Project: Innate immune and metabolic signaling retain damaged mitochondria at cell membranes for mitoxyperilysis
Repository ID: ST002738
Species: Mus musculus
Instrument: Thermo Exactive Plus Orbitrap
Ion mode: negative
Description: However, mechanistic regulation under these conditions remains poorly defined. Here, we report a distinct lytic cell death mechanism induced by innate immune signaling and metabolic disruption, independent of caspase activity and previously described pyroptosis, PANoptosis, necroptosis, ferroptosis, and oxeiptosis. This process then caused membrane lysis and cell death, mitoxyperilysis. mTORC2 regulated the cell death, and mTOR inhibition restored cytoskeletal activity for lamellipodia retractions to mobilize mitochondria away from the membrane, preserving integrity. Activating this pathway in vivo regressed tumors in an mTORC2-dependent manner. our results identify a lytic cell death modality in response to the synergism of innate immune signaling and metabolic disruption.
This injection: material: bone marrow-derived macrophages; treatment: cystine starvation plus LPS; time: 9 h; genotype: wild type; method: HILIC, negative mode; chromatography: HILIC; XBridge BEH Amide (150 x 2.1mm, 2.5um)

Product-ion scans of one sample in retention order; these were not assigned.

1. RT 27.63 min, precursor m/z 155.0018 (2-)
59.0133 366
59.0610 163
65.5654 215
68.6307 202
72.6891 190
72.9926 299
80.9939 210
83.6252 195
136.4392 222
139.8913 213
153.3021 201
172.9577 999

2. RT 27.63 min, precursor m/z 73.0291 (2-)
51.7667 8
64.0258 8
65.3233 9
73.0291 999

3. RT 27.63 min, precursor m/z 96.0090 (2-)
51.2060 43
52.0186 456
54.8058 49
68.0136 322
74.8611 50
77.9692 554
85.8203 56
88.4657 47
93.4414 47
96.0090 999
101.8971 55
101.9449 55
112.5912 54

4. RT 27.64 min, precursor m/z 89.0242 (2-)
51.9295 45
59.0133 999
60.9926 579
71.7290 55
77.5421 43
89.0243 824

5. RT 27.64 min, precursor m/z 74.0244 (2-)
51.7099 24
56.2787 26
57.9929 497
58.0055 119
58.3034 25
62.9708 23
63.9730 25
65.6727 23
67.0315 22
69.5250 23
70.4077 27
74.0244 999
86.9182 26
87.1535 24
88.2723 23

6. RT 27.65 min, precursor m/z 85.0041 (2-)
50.3162 9
50.8895 8
55.4982 8
57.6400 9
57.9929 110
64.9292 8
82.2735 11
85.0041 999

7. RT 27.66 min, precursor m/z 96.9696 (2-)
78.9587 999
96.9695 213

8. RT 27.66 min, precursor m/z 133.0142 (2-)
59.0132 22
71.0134 453
72.9927 102
89.0242 104
115.0036 999
133.0143 388

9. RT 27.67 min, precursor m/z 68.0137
50.0029 579
65.9980 25
68.0137 999

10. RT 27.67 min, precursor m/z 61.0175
60.9880 72
60.9925 31
61.0175 999

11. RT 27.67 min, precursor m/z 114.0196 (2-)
52.0186 115
72.0086 35
72.9926 165
96.0090 999
114.0197 121

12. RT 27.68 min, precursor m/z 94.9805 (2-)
76.9697 999
94.9805 494

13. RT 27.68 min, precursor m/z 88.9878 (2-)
51.8486 30
59.0133 999
60.9925 353
62.6423 31
63.0802 34
67.0649 33
69.6369 36
74.7256 35
75.1077 31
79.1190 33
88.9878 203
91.6241 34
96.6732 39
100.7538 39
108.7439 36

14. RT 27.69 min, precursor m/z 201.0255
59.0133 999
157.0357 91
159.0150 32
201.0256 69

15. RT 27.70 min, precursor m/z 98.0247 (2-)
52.8523 5
55.0310 6
70.0293 7
71.0134 7
95.5899 5
98.0247 999
100.2693 7
101.3593 6
119.1908 7

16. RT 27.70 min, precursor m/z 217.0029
59.0133 999
114.9889 32
156.9993 169
174.9926 475
217.0028 82

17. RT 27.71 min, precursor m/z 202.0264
59.0133 999
60.0166 107
158.0364 57
160.0159 27
202.0267 49

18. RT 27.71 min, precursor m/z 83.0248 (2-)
51.6868 24
55.0821 29
55.2852 22
55.4657 22
58.9327 21
59.8280 23
61.0563 23
61.3878 23
62.7377 26
64.8187 23
65.0140 112
67.5514 26
68.0010 43
83.0248 999
87.5396 24
103.0774 28

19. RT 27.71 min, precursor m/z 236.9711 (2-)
59.0133 331
133.9681 25
152.9711 26
176.9711 151
177.9581 21
194.9817 999

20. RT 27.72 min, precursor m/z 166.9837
138.9524 23
148.9732 862
166.9838 999

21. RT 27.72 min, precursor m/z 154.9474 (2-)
52.7803 11
55.4749 9
59.0132 26
62.5093 8
64.0549 9
64.1678 9
69.5432 8
72.9928 12
74.9025 8
78.9585 15
84.0453 15
98.2681 9
101.7364 10
113.0607 10
128.0350 12
154.9474 999
172.9580 51
174.6811 11

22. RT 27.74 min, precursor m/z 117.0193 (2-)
73.0291 999
99.0088 86
117.0194 259

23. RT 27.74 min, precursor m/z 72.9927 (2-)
51.5058 7
54.8640 7
58.0637 8
64.6535 8
68.4678 8
68.7630 8
72.9927 999
75.5887 9
77.2541 8
77.8695 8
81.7048 10
85.3817 8

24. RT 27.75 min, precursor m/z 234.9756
59.0133 999
131.9727 83
175.9626 73

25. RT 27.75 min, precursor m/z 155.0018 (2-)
59.0132 337
60.7011 119
61.2626 130
63.8444 136
69.8912 134
71.1604 138
72.9928 150
86.1669 144
87.9127 134
94.2828 134
108.8623 145
164.4358 169
166.2108 165
172.9578 999

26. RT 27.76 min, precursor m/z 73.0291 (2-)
50.1982 9
54.6842 9
57.5920 8
57.6394 8
59.4040 9
59.9703 9
61.1182 8
73.0291 999
75.1504 9

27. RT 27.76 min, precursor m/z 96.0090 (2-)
50.0029 61
52.0186 399
58.4508 48
61.6261 50
65.4986 51
68.0137 525
70.4382 50
72.0347 54
72.8039 49
77.3030 53
77.9693 479
78.2085 56
78.9587 76
85.3890 60
91.3601 49
96.0090 999
112.8575 68
113.7750 52

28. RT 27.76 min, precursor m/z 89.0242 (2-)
58.3440 39
58.9797 35
59.0133 999
59.6747 45
60.9926 468
68.0749 41
69.3760 39
70.5001 39
84.1108 42
87.2573 50
89.0243 682
100.1020 42
107.8978 45

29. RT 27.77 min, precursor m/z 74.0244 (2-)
57.9928 521
58.0054 123
58.4060 30
59.0132 30
63.4429 29
64.7386 27
74.0244 999
84.9562 27
92.6832 30

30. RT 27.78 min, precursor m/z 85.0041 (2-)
57.9928 72
61.2896 7
64.4714 8
66.5246 7
67.4234 8
70.9780 9
75.9748 9
85.0041 999
86.7295 8
95.7492 8
102.8581 8
104.2381 8

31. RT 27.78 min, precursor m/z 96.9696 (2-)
78.9587 999
96.9695 198

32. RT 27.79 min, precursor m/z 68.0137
50.0029 551
65.9980 24
68.0137 999

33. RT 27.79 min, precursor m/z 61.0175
60.9880 73
60.9925 31
61.0175 999

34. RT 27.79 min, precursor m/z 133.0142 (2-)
71.0134 488
72.9927 93
89.0243 80
115.0037 999
133.0143 419

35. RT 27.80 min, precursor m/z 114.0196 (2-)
52.0185 103
72.0086 35
72.9927 244
96.0090 999
114.0198 128

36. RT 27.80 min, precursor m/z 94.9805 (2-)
68.0137 24
76.9697 999
94.9805 582

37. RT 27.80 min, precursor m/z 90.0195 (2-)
56.0418 140
56.6192 124
56.6214 142
59.1116 146
59.4386 166
59.9867 139
59.9882 141
61.8617 146
63.7654 140
65.1977 161
65.3646 171
68.3718 159
73.5028 156
76.4038 165
90.0194 999
94.8348 162
108.4526 186

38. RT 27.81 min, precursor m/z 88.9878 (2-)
51.3023 34
52.2044 35
54.3401 34
54.7184 33
56.1527 30
57.7063 34
59.0133 999
60.9925 330
62.8103 37
72.8510 36
74.7114 38
75.4742 36
75.7075 40
77.0026 35
88.9877 163
96.7973 38
103.6466 45

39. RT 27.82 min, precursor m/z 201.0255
59.0133 999
157.0357 98
159.0149 29
201.0256 67

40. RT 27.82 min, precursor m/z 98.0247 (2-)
70.0293 6
75.4948 5
78.5925 6
98.0247 999
102.3479 6

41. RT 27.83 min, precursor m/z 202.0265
59.0133 999
60.0166 131
158.0374 50
160.0157 28
202.0270 65

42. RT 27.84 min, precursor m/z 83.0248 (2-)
50.2070 19
53.3206 25
54.6587 23
55.5450 21
62.7302 18
63.3536 20
65.0140 154
65.9981 38
66.9013 24
71.1815 26
75.7725 25
76.3707 23
81.3559 21
83.0248 999
87.6857 22
89.5444 24
104.1100 26

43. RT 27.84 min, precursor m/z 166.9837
138.9524 46
148.9731 875
166.9838 999

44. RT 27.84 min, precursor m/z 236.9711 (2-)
59.0133 310
133.9681 32
134.9607 26
152.9712 36
176.9711 179
194.9817 999

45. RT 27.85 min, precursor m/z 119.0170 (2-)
53.6967 12
59.0132 12
60.9745 18
73.0290 29
75.0084 16
76.9697 338
91.8407 13
94.9805 131
96.1308 12
97.5194 13
101.0064 29
102.1667 14
102.7385 12
116.4528 13
117.0014 13
119.0170 999
137.0275 20
137.8318 13

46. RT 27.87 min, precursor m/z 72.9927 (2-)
50.5933 6
66.2355 10
72.9927 999
86.0348 8

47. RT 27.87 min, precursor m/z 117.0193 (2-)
73.0291 999
99.0087 99
117.0193 255

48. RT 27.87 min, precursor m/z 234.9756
59.0133 999
131.9727 86
175.9624 61

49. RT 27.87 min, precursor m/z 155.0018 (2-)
61.2736 142
67.8892 131
72.9926 162
74.0245 185
75.4828 146
84.0450 136
87.6185 132
100.7649 142
110.7596 138
118.3777 153
120.2712 137
130.5568 157
136.9112 173
147.0474 145
156.9015 140
163.2332 148
172.9579 999
173.1980 139

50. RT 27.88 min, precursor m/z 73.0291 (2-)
55.0241 7
63.7319 8
69.5831 8
73.0291 999
85.1344 8

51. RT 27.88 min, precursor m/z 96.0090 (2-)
52.0186 516
59.3233 44
60.2311 45
68.0136 343
72.2534 52
77.9693 456
80.1917 52
96.0090 999
103.4602 52
110.1704 51
112.9126 48

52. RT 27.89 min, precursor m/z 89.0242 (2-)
51.9244 39
59.0132 999
59.9889 44
60.9925 475
67.4005 40
69.4403 42
71.2089 43
77.7508 45
82.9540 40
86.1795 39
89.0242 742
91.2129 45
92.9820 41
95.6335 49

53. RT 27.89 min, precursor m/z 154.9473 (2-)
52.0873 9
59.0132 52
61.9702 12
66.0419 9
72.9927 23
76.0673 10
79.9739 11
82.8605 11
84.0452 15
87.0734 11
91.1476 10
96.0596 9
128.0357 13
151.1546 11
153.0342 13
154.9474 999
164.9507 14
172.9579 73

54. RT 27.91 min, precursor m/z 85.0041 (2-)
54.3670 9
55.3312 8
57.9929 106
60.6140 9
79.0094 9
85.0041 999

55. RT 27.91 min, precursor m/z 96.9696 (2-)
78.9587 999
96.9696 219

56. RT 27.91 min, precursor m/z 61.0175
60.9880 69
60.9925 30
61.0175 999

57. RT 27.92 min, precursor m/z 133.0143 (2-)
59.0132 25
71.0134 466
72.9927 88
76.9696 23
89.0241 76
115.0037 999
133.0143 450

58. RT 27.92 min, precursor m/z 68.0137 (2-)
50.0029 582
65.9980 33
68.0137 999

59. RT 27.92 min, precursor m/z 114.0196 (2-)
52.0186 125
71.0134 21
72.0087 30
72.9928 180
96.0090 999
114.0196 129

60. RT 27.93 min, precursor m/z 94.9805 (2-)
68.0136 22
76.9697 999
94.9805 575

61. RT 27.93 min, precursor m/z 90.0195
59.5292 153
59.7124 164
59.9495 157
61.2001 159
90.0194 999

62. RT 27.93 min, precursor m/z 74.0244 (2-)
50.4263 20
50.8949 23
52.0660 23
55.5494 22
56.6264 19
56.9466 18
57.9929 390
58.0054 108
59.0132 28
64.7046 26
66.5588 22
72.2794 24
74.0243 999
81.3274 22
92.4573 22

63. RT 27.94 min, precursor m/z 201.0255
59.0133 999
157.0357 85
159.0150 26
201.0256 74

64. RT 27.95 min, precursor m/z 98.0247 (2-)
71.0133 8
75.0481 6
89.7571 5
91.3719 6
98.0247 999

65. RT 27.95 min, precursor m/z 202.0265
59.0133 999
60.0166 128
158.0373 54
160.0155 22
202.0270 56

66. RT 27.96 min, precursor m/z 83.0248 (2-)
50.2779 21
54.7891 22
56.1693 26
61.6716 24
64.0062 24
65.0139 143
65.2158 28
68.0011 45
71.0018 25
72.1130 26
73.1325 28
80.2944 31
83.0248 999
91.6318 45
91.6342 47
96.9232 25

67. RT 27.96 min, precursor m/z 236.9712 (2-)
59.0133 277
152.9711 22
176.9711 125
194.9817 999

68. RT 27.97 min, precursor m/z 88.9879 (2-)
59.0133 999
60.9925 328
63.5336 27
69.2583 42
71.4946 37
74.8365 31
75.3528 33
79.5191 32
88.9878 178
109.6954 34

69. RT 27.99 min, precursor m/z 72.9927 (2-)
50.9454 7
52.4271 8
53.5093 8
72.9927 999

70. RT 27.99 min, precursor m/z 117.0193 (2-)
73.0291 999
99.0087 110
117.0193 268

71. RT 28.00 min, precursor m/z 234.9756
59.0133 999
131.9727 95
175.9626 50

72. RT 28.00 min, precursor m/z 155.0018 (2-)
51.1969 200
56.2452 200
58.7204 210
59.0132 873
72.9928 354
80.8885 203
84.0452 327
91.9260 231
93.8459 198
100.3161 233
110.2488 233
122.6298 261
125.7802 256
125.8128 273
127.7973 235
128.0353 331
167.6703 209
172.9581 999

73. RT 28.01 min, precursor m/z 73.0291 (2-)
60.8630 8
62.9734 9
71.4090 9
73.0291 999
84.4620 9

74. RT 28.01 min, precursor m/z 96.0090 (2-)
50.1228 50
50.9835 45
51.6888 44
52.0185 389
52.7719 46
58.5771 58
59.3307 47
59.4947 46
63.9505 48
68.0137 422
70.5122 60
77.9065 56
77.9693 429
78.9588 87
85.2817 52
89.7978 56
96.0090 999
99.7816 59
